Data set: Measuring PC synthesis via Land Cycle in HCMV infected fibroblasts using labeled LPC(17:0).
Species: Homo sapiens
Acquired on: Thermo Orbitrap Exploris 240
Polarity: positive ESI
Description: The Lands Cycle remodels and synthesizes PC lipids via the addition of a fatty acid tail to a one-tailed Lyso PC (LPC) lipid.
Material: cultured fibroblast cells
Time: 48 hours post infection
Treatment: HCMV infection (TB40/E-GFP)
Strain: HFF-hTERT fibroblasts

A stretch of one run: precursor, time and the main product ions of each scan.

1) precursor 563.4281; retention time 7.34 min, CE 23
s [> 40 %] at m/z 563.4276.

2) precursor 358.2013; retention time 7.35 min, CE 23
s [> 40 %] at m/z 50.9119	53.8999	96.0304	202.0889	350.2065	358.2015.

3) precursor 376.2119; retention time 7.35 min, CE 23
s [> 40 %] at m/z 95.0061	161.9491	190.9174	202.0889	376.2122.

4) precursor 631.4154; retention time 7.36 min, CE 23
s [> 40 %] at m/z 563.4276.
m [10–40 %] at m/z 202.0889	381.2620	523.5768.
w [≤ 10 %] at m/z 165.9753	327.9169.

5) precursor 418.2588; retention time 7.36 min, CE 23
s [> 40 %] at m/z 85.9463	102.0253	102.9622	123.9173	155.9980	187.9511	313.0882	369.4326.

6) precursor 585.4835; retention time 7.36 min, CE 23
s [> 40 %] at m/z 72.0681	103.8632	165.8658	174.0176	258.8782	418.1171	551.1452.

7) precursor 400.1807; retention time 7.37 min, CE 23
s [> 40 %] at m/z 400.1809.
w [≤ 10 %] at m/z 60.0240	81.0698	127.1117	155.1431	156.1460	220.7415	258.9135.

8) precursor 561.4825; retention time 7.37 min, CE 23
s [> 40 %] at m/z 177.8976	269.1739	337.3552	345.0101	382.1930	399.3381	425.7341.

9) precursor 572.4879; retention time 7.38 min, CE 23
s [> 40 %] at m/z 89.0597	133.0855	189.0104	196.0972	340.2264	451.8308	555.4092.
m [10–40 %] at m/z 118.0447	188.9156	466.3383.

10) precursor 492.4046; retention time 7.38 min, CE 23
s [> 40 %] at m/z 62.0194	207.8264	259.1348	325.3579	376.6680.

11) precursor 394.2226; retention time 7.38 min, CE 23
s [> 40 %] at m/z 51.9393	54.7769	55.4859	67.4870	79.6261	95.4952	98.3408	103.7583	204.4147	305.5860.

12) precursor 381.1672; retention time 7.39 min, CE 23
s [> 40 %] at m/z 381.1672.
w [≤ 10 %] at m/z 127.9738	246.1555	327.0294.

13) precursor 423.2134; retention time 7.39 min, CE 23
s [> 40 %] at m/z 423.2138.
w [≤ 10 %] at m/z 112.0905	131.9734	202.0656.

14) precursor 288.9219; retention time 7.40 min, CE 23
s [> 40 %] at m/z 90.9767	202.0658	220.9345.
m [10–40 %] at m/z 57.0217	110.0566	152.1414.

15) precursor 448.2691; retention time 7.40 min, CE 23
s [> 40 %] at m/z 121.0281	193.8640	430.1507	432.3400.

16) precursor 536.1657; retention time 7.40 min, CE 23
s [> 40 %] at m/z 299.0615	415.0367	503.1089.
m [10–40 %] at m/z 81.9944	167.0558	281.0505	359.0291	503.8849	533.4899.

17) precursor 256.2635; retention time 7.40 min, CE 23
s [> 40 %] at m/z 256.2633.
w [≤ 10 %] at m/z 256.1863.

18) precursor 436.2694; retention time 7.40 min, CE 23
s [> 40 %] at m/z 53.6721	58.7774	61.1395	75.6431	86.1699	134.3381	153.4380	153.5147	187.9926	319.4218.

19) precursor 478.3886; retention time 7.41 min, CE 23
s [> 40 %] at m/z 132.8419	134.9189	354.3788	431.1343.

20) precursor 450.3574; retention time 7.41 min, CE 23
s [> 40 %] at m/z 69.2528	85.6312	89.2590	93.9350	112.2604	166.2726	196.4903	223.7025.

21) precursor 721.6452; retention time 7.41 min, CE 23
s [> 40 %] at m/z 721.6448.
w [≤ 10 %] at m/z 315.9856	380.3153.

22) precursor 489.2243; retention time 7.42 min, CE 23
s [> 40 %] at m/z 489.2258.
w [≤ 10 %] at m/z 80.8765	153.9072	377.1876	433.2505.

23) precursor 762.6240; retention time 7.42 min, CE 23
s [> 40 %] at m/z 762.6241.
w [≤ 10 %] at m/z 135.0757	184.0739	299.0619	308.6831	498.3783	500.3950	577.5220	579.2184	603.5082.

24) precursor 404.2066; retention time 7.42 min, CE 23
s [> 40 %] at m/z 99.0630	172.8628	181.1510	211.7732	302.2781	316.0165	348.9868	390.3095.

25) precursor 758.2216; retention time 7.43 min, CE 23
s [> 40 %] at m/z 299.0620	429.0886	503.1074.
m [10–40 %] at m/z 221.0848	225.0434	239.0951	281.0512	355.0702	359.0290	415.0367.

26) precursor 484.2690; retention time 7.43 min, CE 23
s [> 40 %] at m/z 484.2744.
m [10–40 %] at m/z 64.9775	377.1927	399.1774	467.3568.
w [≤ 10 %] at m/z 60.9879	423.4334.

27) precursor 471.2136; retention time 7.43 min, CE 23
s [> 40 %] at m/z 471.2141.
m [10–40 %] at m/z 405.3221.
w [≤ 10 %] at m/z 66.9814	71.9047	79.0133	84.0965	237.1336	282.1782	302.8561.

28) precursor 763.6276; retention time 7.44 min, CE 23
s [> 40 %] at m/z 763.6276.
w [≤ 10 %] at m/z 102.1277	202.0891	498.3784	499.3821	500.3946	501.3968	607.3915	663.4509.

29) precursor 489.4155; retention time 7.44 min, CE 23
s [> 40 %] at m/z 202.0656	377.1871	433.2523	489.4173.
m [10–40 %] at m/z 56.8986	133.8908	203.1326	208.9892.

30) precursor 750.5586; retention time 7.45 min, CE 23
s [> 40 %] at m/z 88.1120.
m [10–40 %] at m/z 607.3905	663.4534.
w [≤ 10 %] at m/z 80.9481	85.0130	123.0689	551.3283	558.2883	576.1578	684.9513.

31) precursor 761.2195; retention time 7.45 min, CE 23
s [> 40 %] at m/z 184.0732.
m [10–40 %] at m/z 281.0518	299.0626	300.0620	301.0586	430.0898	432.0890	505.1054	506.1064	563.4303.

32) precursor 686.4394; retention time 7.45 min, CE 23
s [> 40 %] at m/z 686.4382.
m [10–40 %] at m/z 429.0878	431.0862.
w [≤ 10 %] at m/z 239.0945	356.0695	357.0680	359.0281	360.0285	361.0260	430.0898.

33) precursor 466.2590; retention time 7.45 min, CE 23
s [> 40 %] at m/z 51.9254	80.9148	83.8720	88.8759	136.1019	264.2789.

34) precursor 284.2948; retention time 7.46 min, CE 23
s [> 40 %] at m/z 284.2945.

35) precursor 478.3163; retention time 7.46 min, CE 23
s [> 40 %] at m/z 93.8561	106.9824	120.9637	347.0617	415.7413.

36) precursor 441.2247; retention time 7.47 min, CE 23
s [> 40 %] at m/z 441.2245.
w [≤ 10 %] at m/z 94.1111	122.8921	135.8225	358.1855.

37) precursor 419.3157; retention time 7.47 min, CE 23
s [> 40 %] at m/z 98.9650	122.1562	211.9424	234.1727.

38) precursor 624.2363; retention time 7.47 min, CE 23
s [> 40 %] at m/z 209.9072	239.0953	369.1220	496.3000.

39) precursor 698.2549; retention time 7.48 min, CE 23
s [> 40 %] at m/z 102.1278	105.0972	154.1674	295.1038	312.2952	369.1212	401.7024.
m [10–40 %] at m/z 96.0621	207.1086	221.0845.

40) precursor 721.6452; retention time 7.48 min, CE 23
s [> 40 %] at m/z 608.3940	664.4560.
m [10–40 %] at m/z 552.3314	607.3895.
w [≤ 10 %] at m/z 114.0124	178.8545	502.5095	663.4524	665.4639	665.8581.

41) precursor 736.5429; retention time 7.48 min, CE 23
s [> 40 %] at m/z 607.3899	663.4534.
m [10–40 %] at m/z 80.9478	248.9025	264.2476	267.7733	346.9712	551.3275	593.1835	708.4963.

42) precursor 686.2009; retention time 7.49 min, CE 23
s [> 40 %] at m/z 429.0890	430.0887	431.0866.
m [10–40 %] at m/z 355.0700	356.0703	357.0677	359.0294	360.0274	361.0270	686.2007.

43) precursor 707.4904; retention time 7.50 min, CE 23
s [> 40 %] at m/z 104.9929	202.0888	351.2884	402.8251	607.3931.

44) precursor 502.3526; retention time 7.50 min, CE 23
s [> 40 %] at m/z 121.1168	149.0447	162.0141	299.0618	307.7830	415.0355.

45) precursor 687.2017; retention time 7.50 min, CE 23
s [> 40 %] at m/z 358.0683	430.0878	431.0865	432.0859.
m [10–40 %] at m/z 80.9477	99.0994	356.0705	357.0667	429.0891	645.7900.

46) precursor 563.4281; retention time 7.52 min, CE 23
s [> 40 %] at m/z 563.4278.

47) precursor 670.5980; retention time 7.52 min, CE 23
s [> 40 %] at m/z 102.1277.
m [10–40 %] at m/z 248.9931	316.0869	320.2314	321.8704	334.9092	431.3126	506.4962	524.8438	606.4691.

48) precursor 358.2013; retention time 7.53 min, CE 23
s [> 40 %] at m/z 147.1790	279.7861.

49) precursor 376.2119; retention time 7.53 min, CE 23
s [> 40 %] at m/z 55.5698	56.8886	57.5706	62.5457	91.8570	110.6874	129.6348	131.4976	262.8196	376.2130.

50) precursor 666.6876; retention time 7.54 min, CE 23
s [> 40 %] at m/z 554.3379	565.5663	610.3998.
m [10–40 %] at m/z 102.1278	299.3071	309.3255	498.2751	553.3363	609.3965.
w [≤ 10 %] at m/z 327.3357.

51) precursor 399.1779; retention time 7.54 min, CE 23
s [> 40 %] at m/z 399.1776.
w [≤ 10 %] at m/z 57.0698	58.0065	67.0010	116.1068	127.1114	134.1177	245.1040	380.3510	381.3550.

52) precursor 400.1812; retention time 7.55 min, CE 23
s [> 40 %] at m/z 400.1810.
w [≤ 10 %] at m/z 117.0652	249.1336	306.3507.

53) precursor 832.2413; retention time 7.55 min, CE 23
s [> 40 %] at m/z 299.0623	355.0702	356.0710.
m [10–40 %] at m/z 133.0231	232.1465	239.0941	281.0528	315.2207	440.3495	830.3010.

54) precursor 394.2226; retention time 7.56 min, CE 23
s [> 40 %] at m/z 64.0912	91.9745	98.9789	106.9813	132.8509	222.2386	324.2961.

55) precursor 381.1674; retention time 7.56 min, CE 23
s [> 40 %] at m/z 381.1671.
w [≤ 10 %] at m/z 136.8967	281.1982	313.9323	320.7702	357.6703.

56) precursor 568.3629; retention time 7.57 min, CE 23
s [> 40 %] at m/z 216.7648	220.9716	300.3089	310.3304	329.3427	465.9226	474.2618	483.2729	494.2100.

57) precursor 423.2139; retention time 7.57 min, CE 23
s [> 40 %] at m/z 423.2141.
w [≤ 10 %] at m/z 89.0598	232.7443	288.9194.

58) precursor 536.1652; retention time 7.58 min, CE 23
s [> 40 %] at m/z 281.0506	299.0626	415.0372.
m [10–40 %] at m/z 60.9813	315.0536	398.7575	498.9467	502.7762	503.1070.

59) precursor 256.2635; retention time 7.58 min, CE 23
s [> 40 %] at m/z 256.2632.

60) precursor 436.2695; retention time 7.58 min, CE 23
s [> 40 %] at m/z 55.0525	80.0093	96.9145	144.8307	155.1459	207.9428	233.2166	274.8762.

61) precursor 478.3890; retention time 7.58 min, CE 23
s [> 40 %] at m/z 70.9128	78.8987	80.1137	358.6957	372.1157.

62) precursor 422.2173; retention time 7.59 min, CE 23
s [> 40 %] at m/z 146.8342	148.8093	204.8526	230.1452	260.0425	267.1068	313.0185.

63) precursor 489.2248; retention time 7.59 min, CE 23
s [> 40 %] at m/z 489.2251.
w [≤ 10 %] at m/z 57.0002	90.9499	91.8676	202.0889	225.0923	237.7796	295.0557	377.1898	433.2515.

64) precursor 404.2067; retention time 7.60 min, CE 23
s [> 40 %] at m/z 53.6573	57.7832	91.4649	106.8306	110.1337	212.8791	383.1096.

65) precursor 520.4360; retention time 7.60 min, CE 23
s [> 40 %] at m/z 88.9787	113.0803	129.1693	201.0702	247.9006	290.1855	299.0614	399.2758.

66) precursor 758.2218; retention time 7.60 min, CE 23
s [> 40 %] at m/z 299.0618	355.0698	415.0369	429.0887	503.1068.
m [10–40 %] at m/z 221.0846	225.0430	239.0944	281.0512	359.0283.

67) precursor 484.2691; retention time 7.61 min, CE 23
s [> 40 %] at m/z 484.2743.
m [10–40 %] at m/z 89.0599	202.0889	399.1800	467.3602.
w [≤ 10 %] at m/z 64.9416	127.1492	177.1347	361.9628.

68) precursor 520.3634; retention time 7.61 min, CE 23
s [> 40 %] at m/z 89.9053	135.8564	327.8807	510.2012.

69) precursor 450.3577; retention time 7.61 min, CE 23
s [> 40 %] at m/z 65.9331	79.9260	93.0225	108.0507	194.0568	202.9391	341.3985	343.1928.

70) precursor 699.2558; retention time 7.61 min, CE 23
s [> 40 %] at m/z 102.1276	239.0948	579.5348	601.5153.
m [10–40 %] at m/z 82.8809	139.8691	264.0922	291.0227	390.0707	464.5117.

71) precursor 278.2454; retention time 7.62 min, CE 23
s [> 40 %] at m/z 278.2451.
m [10–40 %] at m/z 51.9670	72.9061	103.0975	149.0236	202.8746	244.8292.

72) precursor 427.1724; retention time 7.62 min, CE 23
s [> 40 %] at m/z 427.1723.
w [≤ 10 %] at m/z 62.9755	129.0062	254.1462.

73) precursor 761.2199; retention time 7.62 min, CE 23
s [> 40 %] at m/z 184.0733.
w [≤ 10 %] at m/z 299.0624	300.0639	301.0605	357.0692	361.0253	432.0855	503.1031	505.1066	506.1097.

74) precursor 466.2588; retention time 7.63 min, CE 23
s [> 40 %] at m/z 109.9757	145.9234	146.1478	164.8246	211.1625.

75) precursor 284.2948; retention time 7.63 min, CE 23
s [> 40 %] at m/z 284.2946.

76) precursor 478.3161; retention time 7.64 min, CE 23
s [> 40 %] at m/z 57.4727	106.6521	146.7118	194.7363	256.1994	292.5921	292.9667	399.9468.

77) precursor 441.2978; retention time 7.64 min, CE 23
s [> 40 %] at m/z 441.2963.
w [≤ 10 %] at m/z 75.1030	106.9608.

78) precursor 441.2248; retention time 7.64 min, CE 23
s [> 40 %] at m/z 441.2245.
w [≤ 10 %] at m/z 52.0382	63.0693	246.0299	322.9641	419.4518.

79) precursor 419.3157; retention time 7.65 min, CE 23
s [> 40 %] at m/z 50.3822	56.2092	57.6722	81.2678	81.7955	115.5568	124.6497	199.4704	238.2841	363.1719.

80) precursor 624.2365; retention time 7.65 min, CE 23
s [> 40 %] at m/z 90.0483	102.0766	239.0946	243.2276	295.1028	419.8308	432.7767	504.0359	604.8124	609.8376.

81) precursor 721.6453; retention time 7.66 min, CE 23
s [> 40 %] at m/z 721.6448.
w [≤ 10 %] at m/z 222.7709	344.9943	380.3174.

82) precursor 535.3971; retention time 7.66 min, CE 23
s [> 40 %] at m/z 535.3962.
w [≤ 10 %] at m/z 123.1480	223.0636	299.0624	340.3846	517.6567.

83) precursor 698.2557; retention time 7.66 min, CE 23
s [> 40 %] at m/z 102.1279	155.8443	221.0844	239.0954	369.1220.
m [10–40 %] at m/z 91.9732	93.9976	104.0348	295.1049.

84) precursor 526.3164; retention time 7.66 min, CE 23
s [> 40 %] at m/z 80.3196	105.7552	202.0655	217.7383	320.4987	327.2011	404.9396.
m [10–40 %] at m/z 68.8242.

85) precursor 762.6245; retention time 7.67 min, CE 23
s [> 40 %] at m/z 762.6237.
w [≤ 10 %] at m/z 184.0736	228.8838	283.0469	301.0591	359.2419	470.8841	566.9124	577.5158	686.3357.

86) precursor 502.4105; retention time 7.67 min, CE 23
s [> 40 %] at m/z 299.0616	415.0367.
m [10–40 %] at m/z 58.0744	187.9808	193.0656.

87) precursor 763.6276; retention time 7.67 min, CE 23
s [> 40 %] at m/z 763.6274.
m [10–40 %] at m/z 102.1279.
w [≤ 10 %] at m/z 86.0241	500.3950	595.1469	605.1693	651.6094	663.4553.

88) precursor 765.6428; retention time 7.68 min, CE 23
s [> 40 %] at m/z 765.6431.
w [≤ 10 %] at m/z 102.1277	103.1309	184.0735	482.3802	483.3893	500.3943	501.3965	608.3940	664.4561.

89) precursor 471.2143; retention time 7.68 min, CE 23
s [> 40 %] at m/z 471.2138.
w [≤ 10 %] at m/z 60.9932	61.0792	119.1382	192.8390	232.2127	237.1342	304.3422	355.3029	405.3202.

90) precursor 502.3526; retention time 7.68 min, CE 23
s [> 40 %] at m/z 115.4184	116.4294	299.0612	415.0364.
m [10–40 %] at m/z 62.1826	64.5612	75.2935	149.0454	150.2580	253.5700.

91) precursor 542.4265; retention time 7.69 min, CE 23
s [> 40 %] at m/z 78.9993	89.0598	105.9839	133.0862	159.0731	174.9000	260.2845	287.7050	525.3988	537.1169.

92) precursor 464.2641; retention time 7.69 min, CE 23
s [> 40 %] at m/z 53.4054	63.5661	66.1889	80.8786	106.6122	117.5117	155.6237	204.5550	219.1421	233.5183.

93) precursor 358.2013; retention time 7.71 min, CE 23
s [> 40 %] at m/z 83.9491	191.1066	202.0890	232.0348.

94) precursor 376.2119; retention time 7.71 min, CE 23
s [> 40 %] at m/z 50.0126	60.0669	126.8338	141.9023	202.0890	256.7637	376.2117.

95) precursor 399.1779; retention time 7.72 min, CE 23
s [> 40 %] at m/z 399.1779.
w [≤ 10 %] at m/z 65.9290	116.1069	116.9436	134.1176	157.8304	194.8328	337.1620	380.3527	381.3553.

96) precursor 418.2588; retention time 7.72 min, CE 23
s [> 40 %] at m/z 60.2169	69.8071	70.8634	80.1232	108.1619	114.7171	121.0017	137.2002	164.6746	176.0823.

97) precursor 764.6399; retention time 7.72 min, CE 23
s [> 40 %] at m/z 157.1092	184.0735	202.0890	385.2889	484.3946	501.3992	502.4000	503.2973	503.4052	552.4894.

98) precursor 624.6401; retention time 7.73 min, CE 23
s [> 40 %] at m/z 88.1121	239.0958	537.5350.
m [10–40 %] at m/z 143.1664	221.0847	235.9438	281.2958	295.1039	416.4305.

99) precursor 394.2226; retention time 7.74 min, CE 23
s [> 40 %] at m/z 180.2146	209.1166	223.8004	348.0766.

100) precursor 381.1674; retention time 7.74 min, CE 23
s [> 40 %] at m/z 381.1670.
w [≤ 10 %] at m/z 60.9727	290.8672	310.9662.
